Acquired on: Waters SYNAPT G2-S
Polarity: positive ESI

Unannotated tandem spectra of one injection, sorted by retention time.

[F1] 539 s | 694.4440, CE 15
693.4342 1
694.0956 1
694.4437 100
694.7672 1

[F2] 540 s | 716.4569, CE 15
715.1053 1
715.4422 1
716.4568 100

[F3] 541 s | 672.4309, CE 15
671.4230 1
672.4308 100

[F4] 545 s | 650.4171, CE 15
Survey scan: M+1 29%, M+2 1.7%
650.0703 1
650.4171 100
650.7358 1

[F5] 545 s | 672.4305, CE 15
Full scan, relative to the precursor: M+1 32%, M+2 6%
671.4246 1
671.9226 1
672.2085 1
672.4306 100
672.6639 1

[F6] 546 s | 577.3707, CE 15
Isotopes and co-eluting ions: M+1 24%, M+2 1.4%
554.0102 1
577.3705 100

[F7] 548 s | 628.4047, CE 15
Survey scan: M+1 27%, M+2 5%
628.4042 100

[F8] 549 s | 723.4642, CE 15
89.0597 1
723.4645 100

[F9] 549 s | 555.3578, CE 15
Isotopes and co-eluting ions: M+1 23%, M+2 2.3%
554.0142 2
554.3517 2
554.6777 1
555.3577 100

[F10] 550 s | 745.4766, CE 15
86.0967 1
184.0732 4
603.5277 1
621.4739 1
621.4863 1
622.4803 1
745.4763 100

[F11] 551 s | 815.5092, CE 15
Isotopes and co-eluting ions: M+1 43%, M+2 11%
184.0730 1
729.3989 1
815.5092 100

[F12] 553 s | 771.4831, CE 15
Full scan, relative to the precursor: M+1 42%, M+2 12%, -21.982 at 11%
685.3750 1
771.4833 100

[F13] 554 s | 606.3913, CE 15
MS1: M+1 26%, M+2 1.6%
184.0732 1
587.3692 1
606.3909 100

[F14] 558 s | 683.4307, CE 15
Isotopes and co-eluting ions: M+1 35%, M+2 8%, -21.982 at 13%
597.3215 1
683.4306 100

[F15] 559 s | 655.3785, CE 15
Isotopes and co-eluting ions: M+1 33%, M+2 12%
654.3890 1
654.9043 1
655.1523 1
655.3785 100
655.4160 1
655.7470 1

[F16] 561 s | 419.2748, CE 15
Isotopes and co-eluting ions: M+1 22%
293.1338 2
419.2749 100

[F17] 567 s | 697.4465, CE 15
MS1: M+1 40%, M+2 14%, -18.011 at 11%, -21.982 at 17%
89.0594 1
103.0753 1
133.0865 1
199.0946 1
243.1228 1
597.3199 2
611.3376 1
622.7902 1
664.4261 1
665.4163 1
683.4180 1
683.6196 1
697.4457 100

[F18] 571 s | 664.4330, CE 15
89.0599 1
101.0585 1
283.2615 2
309.2775 2
593.3656 1
664.4332 100

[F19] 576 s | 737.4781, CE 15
89.0600 5
491.2979 1
512.7993 1
519.3110 2
571.3586 2
600.1891 1
681.4061 2
691.4155 2
695.4285 2
710.4313 2
717.4533 2
719.9594 1
724.6500 2
726.6058 1
727.4503 3
734.1277 1
735.9479 1
737.4798 100

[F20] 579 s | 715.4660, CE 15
89.0606 4
184.0739 2
373.2214 1
377.2152 1
475.2881 1
533.3162 1
548.6578 1
577.5177 1
588.0187 1
629.1326 1
671.0022 1
685.2371 1
694.0906 1
699.7656 1
707.5907 1
707.9413 1
708.7728 1
715.4639 100

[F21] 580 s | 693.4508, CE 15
89.0600 3
133.0871 2
177.1125 1
309.2764 3
311.2948 4
311.3016 1
312.2967 1
498.3191 1
588.3622 1
635.3918 1
680.9216 1
681.4147 1
683.4163 1
684.9756 1
685.3773 1
686.0454 2
689.4164 1
693.4540 100

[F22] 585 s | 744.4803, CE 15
89.0599 8
103.0755 3
133.0849 5
184.0747 25
213.1093 4
621.4833 12
622.4895 6
623.4845 4
623.5031 5
660.7354 5
694.4354 5
701.0937 6
702.4270 4
728.4564 4
731.2166 4
733.9438 5
744.4694 37
744.4894 100

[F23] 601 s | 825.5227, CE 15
89.0603 37
285.1730 14
301.1607 10
321.7028 9
345.9556 11
527.9985 10
631.3521 11
637.4020 16
665.3990 12
681.4098 10
792.1548 10
811.2622 10
814.3870 9
819.5306 10
823.9019 14
823.9205 12
825.5146 48
825.5343 100

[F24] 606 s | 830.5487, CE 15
89.0618 65
184.0744 56
519.3284 44
520.3195 38
631.8959 39
751.7970 38
752.5696 48
761.9579 38
766.4647 48
775.1909 46
792.5071 41
809.5928 47
817.9034 66
818.8752 58
819.9226 44
820.5203 46
829.0404 73
830.5474 100

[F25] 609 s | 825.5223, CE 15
89.0597 21
416.7599 15
498.1085 12
738.7769 12
744.1813 13
765.4658 13
767.4886 13
770.4878 23
782.7354 13
800.0959 13
808.5069 16
811.2546 12
811.7643 14
814.8284 13
817.0627 13
819.7598 12
820.6436 14
825.5229 100

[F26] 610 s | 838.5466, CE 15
89.0606 100
103.0748 99
133.0884 61
379.2376 59
552.6838 72
591.0521 80
646.0523 67
666.6540 53
709.8241 59
755.5645 51
765.5770 65
776.4933 53
779.6879 65
781.5477 52
792.2424 62
833.9816 56
837.0289 52
838.5455 83

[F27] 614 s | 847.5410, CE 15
146.9818 8
350.7090 8
492.3115 7
541.3414 7
597.4841 30
598.4893 8
721.4802 25
722.4704 8
722.4854 10
749.7325 15
780.5457 100
781.5508 32
782.5571 9
789.4894 7
820.4548 8
830.7578 9
835.5164 7
847.5415 22

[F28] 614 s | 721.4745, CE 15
89.0591 6
146.9820 27
417.0129 5
417.2558 4
447.2291 6
465.2389 5
575.5026 27
576.5109 7
589.3855 6
592.3914 5
597.4832 100
598.4847 39
599.4814 8
615.3850 4
657.0793 4
695.4221 5
705.8052 6
721.4758 90

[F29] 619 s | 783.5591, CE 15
86.0964 9
124.9996 8
133.0853 4
184.0734 100
185.0771 6
577.5073 3
598.4915 4
599.4893 10
722.4798 3
723.4792 9
724.4819 5
783.5611 17

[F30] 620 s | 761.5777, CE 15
86.0968 10
87.0996 3
125.0006 6
184.0733 100
185.0759 21
186.0781 10
759.5738 5
761.5788 9

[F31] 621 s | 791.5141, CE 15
89.0593 60
133.0852 60
319.1013 100
391.2350 53
418.7565 51
434.0499 58
670.8275 70
691.4652 69
713.1634 78
750.5956 57
765.0706 58
774.4825 53
776.8593 68
778.2488 81
780.5435 52
784.1619 51
787.8419 53
789.9980 93

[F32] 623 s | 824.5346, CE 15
144.0601 51
163.0586 47
184.0735 56
193.1333 47
503.2885 87
606.5200 60
693.4271 64
713.1276 93
730.0952 43
775.4528 44
776.4525 46
789.5139 59
809.6882 74
811.5120 77
819.7208 43
822.5254 54
823.0167 81
824.5226 100

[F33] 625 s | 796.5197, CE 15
162.9560 4
184.0721 17
450.1053 3
586.1090 3
617.0308 4
636.4094 4
643.1925 3
737.4470 50
738.4523 25
739.4574 8
740.4576 4
762.9661 3
782.3059 4
782.4759 4
785.2726 3
785.4921 5
793.8961 3
796.5183 100

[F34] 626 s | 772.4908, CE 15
89.0613 46
184.0724 100
373.2276 52
593.6850 43
598.3801 96
672.1566 54
694.9113 43
716.4277 43
733.9565 43
739.1227 58
745.9659 55
752.0398 49
759.8549 45
761.8800 63
769.1993 66
769.7147 64
772.4799 98
772.4910 65

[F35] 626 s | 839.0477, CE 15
184.0714 47
316.8719 30
508.9843 30
529.8113 31
597.6843 32
624.2291 34
639.4161 40
712.4341 30
723.4430 30
763.9599 40
781.2513 30
808.9886 34
824.3093 36
826.3118 48
826.5058 34
827.3469 54
837.5132 100
839.0455 61

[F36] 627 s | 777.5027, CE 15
146.9827 14
465.2334 7
490.0356 4
509.3020 4
575.4969 19
575.5076 24
597.4825 100
615.4003 3
721.4746 83
757.7797 3
758.1502 3
763.7220 5
764.4950 4
766.1451 4
768.1453 6
773.4789 3
775.8980 4
775.9914 5

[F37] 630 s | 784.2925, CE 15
86.0968 8
125.0002 10
184.0730 100
185.0794 4
782.4999 3
782.6888 5

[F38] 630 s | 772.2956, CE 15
89.0594 64
133.0856 48
184.0746 54
427.0472 67
629.6436 48
650.6523 50
684.1014 63
685.1308 45
691.4327 58
694.7656 48
742.4729 47
743.8022 48
751.1870 70
760.4857 67
764.7271 61
770.6351 80
770.6501 72
770.7371 100

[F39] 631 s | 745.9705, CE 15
415.2617 17
479.7890 15
491.0592 21
505.3146 16
525.0269 18
669.9001 15
700.3214 16
701.6848 16
719.4576 18
720.0905 19
730.4490 21
730.9777 19
731.7717 22
732.2548 15
734.2170 24
735.6602 32
744.2692 17
745.9727 100

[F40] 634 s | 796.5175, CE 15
184.0729 58
585.3477 11
636.7902 13
724.2021 10
737.4411 35
737.4572 41
738.4410 14
738.4565 30
739.4501 15
750.8667 11
779.1677 12
782.4951 10
782.8796 11
782.9017 12
785.1078 10
791.2950 11
796.5058 64
796.5259 100

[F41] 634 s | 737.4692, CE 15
87.0471 34
89.0601 36
394.2453 36
415.2756 44
479.9474 38
526.0740 33
539.1661 44
579.1053 38
644.3849 31
664.3923 38
668.4034 31
675.1972 32
694.9470 46
695.4265 45
705.5165 32
720.6807 38
735.9501 44
737.4684 100

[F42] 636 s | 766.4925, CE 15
184.0698 100
184.0752 87
364.2358 56
490.5544 74
499.3047 46
508.9873 42
512.8098 44
549.3440 57
591.3702 78
629.6356 55
734.1547 44
745.6415 71
749.4767 47
753.4802 57
756.4546 62
758.3429 46
764.6744 63
766.4850 45

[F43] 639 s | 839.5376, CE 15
394.2498 29
547.3441 26
626.0593 39
718.5002 24
769.9506 26
782.2844 29
795.2726 27
800.7528 26
818.7841 30
822.9916 40
823.3030 25
826.3202 40
826.4688 32
826.7167 25
833.1088 28
837.5175 26
837.5361 42
839.5376 100

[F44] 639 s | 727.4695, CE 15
271.1542 56
431.2702 62
450.2635 53
461.2668 47
481.2981 52
482.7921 47
542.6688 63
543.4944 79
588.5618 67
591.7015 89
607.3796 60
644.3813 100
646.7117 52
675.2111 46
688.2347 46
699.9257 54
709.4641 51
712.4395 84

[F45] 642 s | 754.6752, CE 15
184.0714 100
514.6575 49
553.0131 43
573.9965 42
608.3643 42
636.7116 48
674.6691 42
698.4422 56
710.0912 53
729.4516 50
735.1058 56
741.4600 61
743.1214 60
745.4808 44
746.6664 52
752.8644 49
753.0438 48
753.1447 71

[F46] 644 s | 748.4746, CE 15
89.0595 32
253.1246 17
343.0285 19
445.6797 19
518.8260 18
525.3337 26
527.3212 16
580.1313 21
663.8085 34
670.0890 16
722.9889 16
733.5245 18
734.2277 45
737.7874 16
738.0569 22
738.7466 25
748.4638 39
748.4827 100

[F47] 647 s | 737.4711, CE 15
89.0593 14
178.1171 15
213.1129 14
387.2318 15
394.7408 16
559.0116 14
589.8574 16
610.7343 14
619.5906 19
635.3931 17
635.4176 15
676.1742 14
676.6824 15
719.4078 15
723.9105 14
726.4706 29
737.4664 100
737.4810 57

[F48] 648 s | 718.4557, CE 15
89.0593 84
352.4016 57
357.2185 66
423.7701 64
431.2594 52
443.2930 50
445.2720 53
450.2853 52
484.7950 53
518.3181 68
598.6164 70
653.4091 62
653.9683 64
682.4651 87
688.4420 100
699.1981 61
702.6793 78
702.9292 50

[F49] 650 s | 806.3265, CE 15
89.0594 18
146.9826 22
184.0749 22
601.5208 13
623.4808 17
623.4968 100
624.5038 42
747.4620 13
747.4907 73
747.5056 16
748.4826 14
755.4577 25
758.8937 16
791.8146 15
794.0922 16
795.4185 13
795.5032 28
797.5090 17

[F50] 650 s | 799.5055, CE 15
151.0872 23
184.0754 40
639.3472 18
669.4377 18
695.4216 29
716.4534 16
717.7820 19
741.7217 17
765.1473 25
765.3808 38
782.4878 18
787.1617 27
787.4946 20
787.8140 18
789.0615 16
789.4821 20
791.6710 21
799.5062 100

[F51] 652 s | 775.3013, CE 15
133.0882 71
141.0942 60
145.1218 56
288.1920 56
302.9225 69
445.7766 57
562.6034 54
580.3800 90
581.0986 61
615.8987 64
635.3963 67
661.6472 65
705.1027 60
732.4766 54
752.9723 54
758.8897 83
762.4617 100
773.6707 82

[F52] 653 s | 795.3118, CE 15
86.0958 14
125.0015 10
184.0731 100
522.9553 16
613.4731 11
673.5162 12
673.5294 10
694.4017 12
723.4316 18
724.4516 10
737.4365 27
737.4518 76
738.4398 10
738.4588 37
768.4852 14
778.4957 10
788.5010 14
792.9321 11

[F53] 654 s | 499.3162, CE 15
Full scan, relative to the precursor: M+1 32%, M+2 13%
157.8394 25
236.9180 30
275.1340 26
309.3035 27
312.0471 28
317.2784 31
341.4001 67
408.6888 41
410.3228 30
424.4519 27
431.2532 30
445.0298 30
464.4297 30
486.4373 28
492.6556 38
495.9597 30
496.8170 43
499.3166 100

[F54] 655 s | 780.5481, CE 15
146.9812 8
184.0719 21
467.2955 6
558.1230 7
575.4995 16
597.4816 56
598.4790 9
598.4936 11
710.4365 7
721.4736 27
722.4718 11
725.9632 6
754.7395 7
762.7958 6
767.6750 7
768.4697 7
768.7810 6
780.5457 100

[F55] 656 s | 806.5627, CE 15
101.0611 11
146.9829 10
184.0742 17
475.2902 12
601.5198 11
623.5020 57
624.5056 29
625.5135 12
634.3474 13
747.4901 40
748.4887 19
760.9736 9
774.2328 9
783.8658 9
789.0031 12
796.4947 16
796.8358 9
806.5616 100

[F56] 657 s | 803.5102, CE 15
470.2860 20
490.5771 18
570.3538 22
609.3633 18
623.4979 48
703.8538 19
747.4837 43
762.3340 21
770.2647 20
771.2772 19
778.1646 24
785.8896 22
789.0171 19
791.0701 25
791.6815 25
792.7858 18
799.9758 19
803.5063 100

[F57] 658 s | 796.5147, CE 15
184.0727 19
490.3107 13
574.3405 10
583.8817 12
611.7791 10
673.5189 17
733.4573 12
737.4473 17
738.4497 11
739.4575 14
758.6836 13
773.8047 13
774.8140 10
782.2290 10
785.0886 10
794.0435 11
796.5033 54
796.5201 100

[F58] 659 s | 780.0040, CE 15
86.0952 32
145.1221 39
184.0697 38
399.2182 32
475.2868 31
575.5062 39
576.4990 31
576.5114 33
597.4752 78
597.4889 100
598.4821 95
721.4836 72
722.4838 53
767.4339 37
767.4951 31
767.8057 46
768.0952 47
774.7228 36

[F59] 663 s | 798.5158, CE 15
133.0867 56
184.0762 75
319.1840 42
486.2926 47
519.3167 39
577.3489 42
620.2648 40
732.2607 85
743.2163 56
750.5046 40
772.8199 46
778.4769 48
778.9188 44
787.8268 45
788.1125 43
789.0933 43
796.8956 50
798.5123 100

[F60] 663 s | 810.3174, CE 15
89.0607 21
184.0748 100
651.1601 22
654.1425 22
709.5255 19
741.0218 20
761.4608 20
763.9117 22
778.4915 21
796.5091 44
798.8466 39
799.8287 43
799.8979 34
803.9236 19
808.3176 63
808.5117 29
808.7111 35
808.7543 28

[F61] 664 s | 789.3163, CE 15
89.0589 24
184.0730 100
614.3864 20
679.4435 23
708.6560 22
733.2962 23
737.2893 18
744.4515 25
745.4656 20
752.8026 22
753.6183 27
774.5734 23
774.9979 19
776.4161 25
780.1354 24
787.5045 56
787.7024 19

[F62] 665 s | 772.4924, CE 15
184.0739 100
396.4886 44
417.7724 51
486.0014 40
629.0714 51
659.9053 38
704.4426 73
714.8350 48
720.4643 53
748.1354 52
751.4572 64
756.2191 76
759.2790 40
761.6839 47
762.9543 59
764.9671 39
765.6039 50
767.0513 54

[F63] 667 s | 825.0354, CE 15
187.1174 87
368.2327 73
474.2981 85
497.3050 66
527.3215 87
632.0784 61
640.7424 64
712.2020 69
736.9530 59
778.0472 61
779.7756 75
782.4636 59
794.6838 58
807.7466 59
808.9023 59
811.7591 59
814.3082 100
814.8058 89

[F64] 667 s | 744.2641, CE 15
184.0726 40
529.5844 56
539.8575 22
560.9342 42
636.3997 37
663.4018 23
687.4392 24
708.7961 25
712.2604 26
714.3459 24
716.6416 29
730.0849 29
731.8574 23
732.0713 25
732.3127 32
734.1213 25
742.6616 23
744.2620 100

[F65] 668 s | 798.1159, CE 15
184.0739 97
508.6501 61
570.3547 62
665.3867 70
723.7974 75
732.2832 100
741.9208 61
744.4613 82
752.1796 65
763.2423 63
763.8199 67
770.6638 86
775.2473 72
781.4911 69
787.4891 65
787.7715 60
787.7968 59
788.3183 61

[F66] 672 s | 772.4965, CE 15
89.0604 53
184.0737 100
557.3550 28
599.3698 26
606.0338 34
633.5845 28
636.8942 39
649.7355 24
673.9144 61
683.4343 43
741.2146 25
756.0627 23
758.8011 31
760.0558 26
760.1318 24
762.4893 26
768.6418 24
770.8818 83

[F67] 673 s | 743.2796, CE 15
184.0723 87
416.2552 63
544.9736 55
563.9803 62
665.7581 72
677.2338 85
678.4384 69
689.4343 61
703.7750 55
718.2507 64
720.1011 60
732.6348 100
733.0382 57
734.2071 66
735.0646 55
741.0823 68
741.4724 57
741.6805 72

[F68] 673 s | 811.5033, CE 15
184.0747 100
472.7779 22
512.6564 17
571.7504 24
580.8638 21
629.3857 17
674.8171 21
683.4398 20
693.9337 22
772.8024 15
796.5109 18
798.4318 19
799.2903 18
799.8995 23
800.2299 21
800.6769 18
811.4954 35
811.5126 92

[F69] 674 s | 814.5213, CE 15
184.0744 49
606.3853 14
712.7763 13
744.7997 11
768.5056 12
784.2849 21
790.1348 23
794.1249 16
799.3256 11
799.3406 13
800.0934 15
800.4733 12
803.3117 19
809.3524 12
810.3702 17
813.0156 15
814.5165 79
814.5296 100

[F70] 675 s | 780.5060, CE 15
184.0750 62
421.2686 51
576.5063 80
597.4759 85
614.1356 63
652.8399 51
687.1240 53
722.4712 57
743.1156 56
744.6833 80
756.3687 63
758.4731 78
762.9004 53
763.2308 61
778.7508 56
778.9028 60
778.9949 51
780.5165 100

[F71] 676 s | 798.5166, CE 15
133.0838 39
184.0704 100
552.5884 41
570.3698 44
751.1144 80
758.4638 39
765.9335 43
775.4885 67
781.4857 59
782.2158 65
783.2770 85
783.2888 51
786.0851 40
786.1195 41
796.5098 69
796.8247 41
796.9948 63
798.5054 61

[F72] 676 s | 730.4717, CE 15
89.0601 14
417.2644 15
522.3304 16
525.3176 21
540.1361 18
556.3501 13
564.0598 14
595.3671 18
641.2932 13
642.4003 17
673.7776 27
689.0912 13
691.8362 13
698.0527 14
698.2193 15
702.4518 17
717.6673 19
730.4777 100

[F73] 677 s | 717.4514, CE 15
89.0594 46
318.7802 42
453.8026 44
496.3011 56
530.9128 43
568.5340 76
569.3549 43
601.3812 46
621.6942 46
639.5970 100
671.4275 48
678.1177 59
695.2117 46
702.4330 60
702.6368 51
706.0554 43
707.1023 52
708.9473 81

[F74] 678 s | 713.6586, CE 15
133.0860 40
349.2130 41
452.2880 65
516.3196 77
602.8278 49
610.4650 43
620.3877 47
633.4135 48
673.0562 47
679.1910 100
688.6205 59
693.8734 48
694.4335 57
696.5753 42
697.2783 90
700.2332 69
705.1061 42
712.1372 65
